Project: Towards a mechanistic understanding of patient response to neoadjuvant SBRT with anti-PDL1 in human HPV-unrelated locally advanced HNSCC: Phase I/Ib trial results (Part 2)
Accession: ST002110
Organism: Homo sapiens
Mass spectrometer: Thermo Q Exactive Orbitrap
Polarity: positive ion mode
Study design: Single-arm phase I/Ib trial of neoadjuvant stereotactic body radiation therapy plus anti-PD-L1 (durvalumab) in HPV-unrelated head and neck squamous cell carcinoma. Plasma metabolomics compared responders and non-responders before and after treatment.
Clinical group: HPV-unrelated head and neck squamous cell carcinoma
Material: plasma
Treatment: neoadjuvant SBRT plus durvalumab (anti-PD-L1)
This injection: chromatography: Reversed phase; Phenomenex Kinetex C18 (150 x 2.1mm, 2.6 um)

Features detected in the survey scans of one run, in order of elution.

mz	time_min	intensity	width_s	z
108.517	0.04	1.8e5	26	-
116.524	0.06	3.0e4	15	-
173.117	0.06	1.9e4	3	-
187.931	0.07	3.2e4	23	-
134.081	0.07	3.0e4	6	-
193.034	0.07	2.9e4	30	-
253.070	0.07	2.6e4	5	-
347.012	0.07	2.3e4	3	-
323.885	0.07	2.2e4	6	-
159.964	0.07	2.0e4	3	-
97.065	0.07	1.8e4	3	-
110.009	0.07	2.5e4	4	-
159.084	0.07	2.4e4	3	-
128.971	0.07	2.2e4	3	-
86.079	0.07	2.1e4	5	-
172.997	0.07	2.0e4	3	-
165.091	0.08	1.8e4	4	-
237.020	0.08	2.1e4	4	-
227.010	0.09	1.6e5	33	-
224.011	0.09	7.7e4	31	-
173.030	0.09	2.4e4	6	-
209.028	0.09	1.9e4	3	-
101.011	0.10	2.6e4	8	-
243.986	0.10	2.5e4	3	-
123.080	0.10	2.4e4	6	-
129.054	0.10	2.0e4	8	-
156.102	0.10	1.9e4	5	-
119.014	0.10	2.1e4	6	-
213.185	0.10	1.8e4	3	-
202.974	0.11	2.7e4	24	-
173.079	0.11	2.4e4	5	-
236.956	0.11	2.2e4	4	-
111.044	0.11	2.2e4	6	-
135.080	0.11	2.1e4	8	-
96.515	0.12	2.2e4	3	-
91.050	0.12	1.8e4	2	-
97.065	0.12	1.7e4	2	-
137.096	0.13	2.0e4	4	-
197.000	0.13	2.4e4	5	-
83.536	0.13	2.0e4	4	-
118.065	0.13	2.0e4	2	-
322.949	0.13	2.0e4	3	-
101.079	0.14	1.7e4	5	-
659.834	0.15	1.9e4	2	-
188.997	0.15	1.8e4	4	-
69.994	0.15	1.7e4	4	-
156.997	0.15	2.4e4	3	-
219.966	0.15	2.3e4	3	-
138.980	0.15	2.3e4	3	-
173.117	0.15	1.9e4	3	-
101.011	0.16	3.2e4	6	-
200.991	0.16	2.6e4	9	-
206.988	0.16	2.6e4	5	-
173.030	0.16	2.4e4	4	-
232.154	0.16	2.4e4	3	-
160.097	0.16	2.3e4	3	-
290.978	0.16	2.2e4	11	-
177.956	0.16	2.0e4	7	-
392.287	0.16	2.0e4	2	-
138.480	0.16	2.0e4	4	-
135.101	0.16	2.0e4	6	-
347.012	0.16	1.8e4	3	-
102.508	0.17	2.2e4	3	-
209.153	0.17	1.8e4	3	-
94.546	0.18	2.4e4	6	-
166.004	0.18	2.2e4	7	-
151.937	0.18	2.1e4	6	-
211.131	0.19	2.1e4	1	-
250.147	0.20	1.8e4	6	-
659.835	0.20	2.7e4	3	-
180.950	0.20	2.6e4	18	-
322.949	0.20	1.8e4	3	-
123.117	0.20	1.7e4	4	-
189.997	0.20	1.5e4	3	-
157.948	0.21	2.7e4	5	-
164.067	0.21	2.3e4	12	-
122.096	0.21	2.2e4	11	-
159.006	0.21	2.1e4	3	-
234.133	0.21	2.0e4	9	-
149.096	0.21	1.9e4	4	-
219.966	0.21	1.7e4	3	-
151.075	0.22	2.1e4	11	-
129.054	0.22	2.0e4	3	-
85.040	0.22	1.9e4	3	-
133.927	0.22	1.9e4	3	-
137.964	0.23	2.5e4	19	-
173.080	0.23	2.3e4	9	-
182.947	0.23	2.3e4	6	-
176.927	0.23	2.3e4	3	-
116.082	0.23	2.2e4	11	-
134.081	0.23	2.2e4	5	-
184.961	0.23	2.0e4	9	-
193.999	0.23	2.7e4	8	-
243.986	0.23	2.1e4	6	-
85.028	0.23	1.9e4	4	-
278.897	0.24	2.0e4	12	-
101.011	0.27	3.2e4	4	-
125.060	0.27	2.2e4	28	-
129.053	0.27	2.1e4	6	-
209.028	0.27	2.1e4	9	-
97.065	0.27	2.0e4	6	-
117.980	0.27	1.8e4	2	-
211.044	0.27	2.5e4	15	-
132.035	0.28	4.3e4	9	-
122.096	0.28	3.2e4	17	-
213.024	0.28	2.5e4	6	-
159.964	0.28	2.3e4	10	-
168.123	0.28	2.3e4	7	-
99.092	0.28	2.3e4	9	-
221.994	0.28	2.1e4	4	-
115.039	0.28	2.1e4	3	-
322.948	0.28	2.1e4	6	-
91.050	0.28	2.0e4	4	-
173.030	0.28	2.0e4	4	-
202.012	0.28	2.0e4	8	-
94.545	0.29	2.5e4	8	-
115.095	0.29	2.3e4	29	-
241.216	0.29	2.2e4	9	-
70.013	0.29	2.1e4	3	-
138.480	0.29	2.1e4	4	-
84.960	0.29	2.0e4	5	-
172.169	0.29	1.7e4	3	-
135.926	0.29	2.6e4	12	-
181.993	0.29	2.0e4	2	-
659.835	0.29	2.0e4	11	-
127.112	0.29	1.7e4	3	-
99.014	0.30	6.3e4	3	-
80.948	0.31	2.2e4	4	-
121.971	0.31	2.0e4	5	-
176.927	0.32	2.3e4	4	-
200.012	0.32	2.2e4	4	-
195.138	0.32	2.1e4	5	-
159.083	0.32	2.0e4	3	-
219.966	0.32	2.0e4	6	-
157.948	0.32	1.9e4	2	-
161.003	0.32	2.6e4	28	-
70.492	0.32	2.2e4	5	-
326.937	0.32	2.1e4	8	-
97.065	0.32	2.0e4	14	-
99.014	0.35	6.9e4	3	-
166.004	0.35	1.8e4	5	-
297.861	0.37	3.5e4	16	-
347.012	0.37	2.6e4	3	-
250.147	0.37	2.4e4	14	-
290.978	0.37	2.4e4	11	-
252.174	0.37	2.3e4	13	-
243.986	0.37	2.3e4	9	-
271.226	0.37	2.3e4	3	-
157.948	0.37	2.2e4	8	-
197.117	0.37	2.2e4	4	-
174.112	0.37	2.2e4	5	-
213.023	0.37	2.1e4	3	-
133.927	0.37	1.9e4	5	-
254.050	0.37	1.9e4	2	-
116.524	0.38	2.9e4	3	-
173.080	0.38	2.8e4	5	-
184.961	0.38	2.7e4	3	-
85.028	0.38	2.2e4	13	-
126.128	0.38	2.1e4	3	-
164.067	0.38	1.9e4	3	-
289.980	0.38	1.7e4	5	-
110.060	0.38	1.7e4	5	-
240.987	0.38	1.6e4	5	-
132.531	0.39	1.5e5	8	-
91.050	0.39	2.2e4	13	-
84.960	0.39	1.8e4	2	-
72.937	0.39	2.2e4	4	-
214.988	0.39	2.2e4	13	-
159.083	0.39	2.2e4	10	-
134.081	0.39	2.1e4	7	-
234.169	0.39	2.0e4	8	-
99.014	0.40	6.2e4	5	-
129.054	0.40	2.4e4	6	-
123.117	0.41	2.2e4	14	-
241.216	0.41	1.7e4	2	-
101.011	0.42	2.6e4	3	-
176.927	0.42	2.5e4	9	-
219.966	0.42	2.3e4	5	-
167.070	0.42	1.8e4	4	-
111.044	0.42	1.7e4	2	-
209.028	0.43	2.1e4	13	-
206.988	0.43	1.8e4	6	-
153.936	0.44	2.5e4	14	-
102.508	0.44	2.1e4	3	-
223.096	0.44	1.7e4	2	-
101.012	0.44	3.0e4	3	-
156.997	0.44	2.4e4	5	-
116.524	0.44	2.3e4	5	-
122.547	0.45	9.7e4	6	-
151.075	0.45	2.4e4	13	-
181.993	0.45	2.1e4	3	-
173.117	0.45	2.1e4	9	-
94.546	0.45	2.0e4	4	-
165.091	0.45	1.9e4	8	-
135.117	0.46	2.3e4	22	-
137.096	0.46	2.1e4	10	-
119.014	0.46	2.0e4	9	-
213.023	0.47	2.4e4	6	-
253.070	0.47	2.2e4	7	-
323.885	0.47	1.7e4	2	-
219.019	0.47	2.7e4	6	-
173.081	0.48	2.3e4	4	-
241.216	0.48	2.2e4	5	-
138.980	0.48	2.1e4	6	-
347.012	0.48	2.0e4	4	-
111.080	0.48	1.9e4	11	-
129.091	0.48	1.7e4	4	-
83.536	0.48	1.7e4	2	-
207.985	0.49	2.5e4	5	-
254.050	0.49	2.2e4	6	-
112.076	0.49	2.1e4	6	-
125.038	0.49	1.7e4	2	-
99.092	0.49	2.5e4	8	-
80.948	0.49	2.4e4	11	-
134.081	0.49	2.4e4	6	-
123.080	0.49	2.4e4	22	-
126.055	0.49	2.3e4	20	-
234.133	0.49	2.0e4	3	-
142.961	0.49	1.8e4	5	-
252.174	0.49	1.7e4	5	-
135.080	0.49	1.6e4	2	-
131.534	0.50	3.3e5	4	-
174.113	0.50	2.4e4	5	-
195.138	0.50	2.2e4	9	-
166.004	0.50	2.0e4	3	-
159.964	0.50	2.0e4	5	-
324.883	0.50	2.0e4	3	-
173.079	0.50	1.8e4	3	-
112.520	0.51	7.4e4	11	-
187.931	0.51	3.6e4	5	-
166.943	0.51	3.0e4	30	-
326.937	0.51	2.2e4	7	-
209.153	0.51	2.2e4	5	-
129.054	0.51	2.2e4	4	-
234.170	0.51	2.0e4	2	-
101.079	0.51	1.9e4	4	-
159.006	0.51	1.9e4	12	-
137.079	0.51	1.9e4	4	-
202.012	0.51	1.9e4	8	-
138.480	0.52	2.9e4	11	-
133.097	0.54	3.0e4	30	-
189.979	0.54	2.0e4	3	-
197.001	0.54	1.9e4	2	-
110.522	0.55	1.0e5	2	-
153.948	0.56	2.6e5	1	-
180.950	0.56	2.4e5	1	-
167.963	0.56	1.8e5	1	-
171.959	0.56	9.8e4	1	-
99.014	0.56	7.7e4	1	-
169.960	0.56	1.4e5	1	-
263.925	0.57	3.5e5	3	-
184.003	0.57	3.5e5	3	-
113.035	0.57	3.4e5	1	-
271.916	0.57	3.4e5	1	-
158.981	0.57	2.8e5	3	-
288.938	0.57	2.6e5	3	-
198.011	0.57	2.5e5	2	-
260.924	0.57	2.4e5	3	-
133.968	0.57	2.0e5	2	-
231.935	0.57	1.9e5	2	-
244.085	0.57	1.8e5	3	-
249.945	0.57	1.7e5	2	-
177.007	0.57	1.7e5	3	-
265.922	0.57	1.6e5	3	-
91.505	0.57	1.6e5	3	-
136.062	0.57	1.5e5	2	-
273.916	0.57	1.5e5	3	-
278.890	0.57	1.4e5	2	-
274.949	0.57	1.3e5	1	-
107.528	0.57	1.3e5	1	-
312.942	0.57	1.3e5	1	-
114.026	0.57	1.2e5	3	-
222.899	0.57	1.2e5	2	-
416.899	0.57	1.2e5	2	-
387.935	0.57	1.1e5	2	-
157.005	0.57	1.1e5	3	-
174.995	0.57	1.1e5	2	-
305.912	0.57	1.1e5	3	-
499.882	0.57	3.6e5	3	-
328.897	0.57	3.5e5	3	-
229.937	0.57	3.4e5	2	-
410.950	0.57	3.3e5	3	-
184.030	0.57	3.2e5	3	-
274.914	0.57	3.1e5	3	-
315.941	0.57	2.9e5	3	-
283.992	0.57	2.8e5	3	-
117.990	0.57	2.6e5	3	-
155.505	0.57	2.5e5	3	-
216.018	0.57	2.1e5	3	-
247.912	0.57	2.0e5	3	-
124.544	0.57	1.9e5	4	-
251.929	0.57	1.8e5	3	-
377.870	0.57	1.5e5	2	-
276.954	0.57	1.5e5	1	-
394.973	0.57	1.4e5	2	-
361.892	0.57	1.3e5	2	-
282.997	0.57	1.2e5	2	-
292.925	0.57	1.2e5	3	-
400.922	0.57	1.1e5	2	-
168.025	0.57	1.1e5	2	-
126.536	0.57	8.6e4	2	-
142.052	0.58	3.5e5	3	-
101.528	0.58	2.2e5	4	-
89.545	0.58	1.8e5	3	-
256.984	0.58	1.8e5	2	-
68.982	0.58	1.5e5	2	-
142.054	0.58	1.2e5	3	-
106.037	0.58	1.2e5	2	-
299.963	0.58	1.7e5	2	-
263.946	0.58	1.7e5	2	-
439.932	0.58	1.3e5	1	-
195.062	0.58	1.2e5	2	-
272.961	0.59	3.1e5	3	-
359.895	0.59	3.0e5	2	-
442.877	0.59	2.6e5	3	-
254.986	0.59	2.3e5	2	-
325.951	0.59	2.0e5	3	-
105.021	0.59	1.4e5	3	-
235.952	0.59	1.4e5	2	-
65.011	0.59	1.2e5	2	-
96.526	0.59	1.0e5	3	-
161.014	0.59	8.7e4	2	-
105.003	0.59	3.5e5	3	-
170.066	0.59	3.2e5	3	-
138.511	0.59	3.0e5	3	-
140.002	0.59	2.8e5	3	-
346.908	0.59	2.7e5	3	-
218.984	0.59	2.6e5	3	-
279.924	0.59	2.5e5	3	-
101.053	0.59	2.4e5	3	-
136.008	0.59	2.3e5	2	-
115.028	0.59	1.9e5	2	-
142.035	0.59	1.3e5	3	-
88.525	0.59	1.3e5	2	-
144.992	0.59	1.2e5	3	-
204.888	0.59	1.2e5	2	-
231.970	0.59	1.0e5	2	-
115.086	0.60	3.3e5	2	-
126.983	0.60	3.0e5	3	-
300.963	0.60	3.0e5	3	-
186.018	0.60	2.6e5	3	-
333.447	0.60	2.5e5	3	-
80.988	0.60	2.4e5	3	-
159.024	0.60	2.3e5	3	-
134.991	0.60	2.3e5	2	-
211.478	0.60	2.2e5	2	-
284.986	0.60	2.1e5	2	-
175.002	0.60	2.0e5	3	-
142.071	0.60	2.0e5	3	-
88.953	0.60	1.9e5	3	-
243.959	0.60	1.9e5	3	-
86.993	0.60	1.9e5	2	-
111.537	0.60	1.8e5	4	-
145.017	0.60	1.6e5	3	-
211.039	0.60	1.6e5	3	-
106.023	0.60	1.6e5	3	-
174.991	0.60	1.4e5	3	-
197.041	0.60	1.4e5	3	-
158.012	0.60	1.4e5	3	-
72.028	0.60	1.3e5	2	-
91.527	0.60	1.3e5	3	-
203.059	0.60	1.3e5	3	-
119.995	0.60	1.3e5	2	-
218.910	0.60	1.2e5	3	-
212.032	0.60	1.1e5	3	-
81.014	0.60	3.6e5	3	-
426.928	0.60	3.5e5	2	-
362.885	0.60	3.5e5	2	-
453.889	0.60	3.4e5	1	-
93.015	0.60	3.2e5	3	-
111.549	0.60	2.9e5	3	-
157.028	0.60	2.4e5	4	-
190.965	0.60	2.4e5	1	-
377.912	0.60	2.4e5	1	-
241.015	0.60	2.4e5	1	-
106.029	0.60	2.2e5	3	-
284.937	0.60	2.2e5	2	-
515.859	0.60	2.1e5	3	-
236.921	0.60	1.9e5	2	-
93.024	0.60	1.9e5	3	-
158.049	0.60	1.8e5	3	-
389.894	0.60	1.7e5	3	-
170.009	0.60	1.5e5	3	-
74.975	0.60	1.4e5	3	-
71.011	0.60	1.4e5	2	-
134.012	0.60	1.2e5	3	-
106.963	0.60	1.2e5	3	-
542.820	0.61	3.3e5	1	-
300.915	0.61	2.7e5	1	-
298.878	0.61	1.9e5	1	-
103.532	0.61	1.4e5	4	-
117.022	0.61	1.3e5	3	-
100.529	0.61	1.2e5	2	-
346.880	0.61	9.1e4	2	-
570.827	0.62	3.3e5	1	-
538.876	0.62	3.2e5	1	-
253.047	0.62	2.5e5	2	-
774.790	0.62	2.3e5	1	-
321.034	0.62	2.1e5	1	-
224.927	0.62	2.1e5	2	-
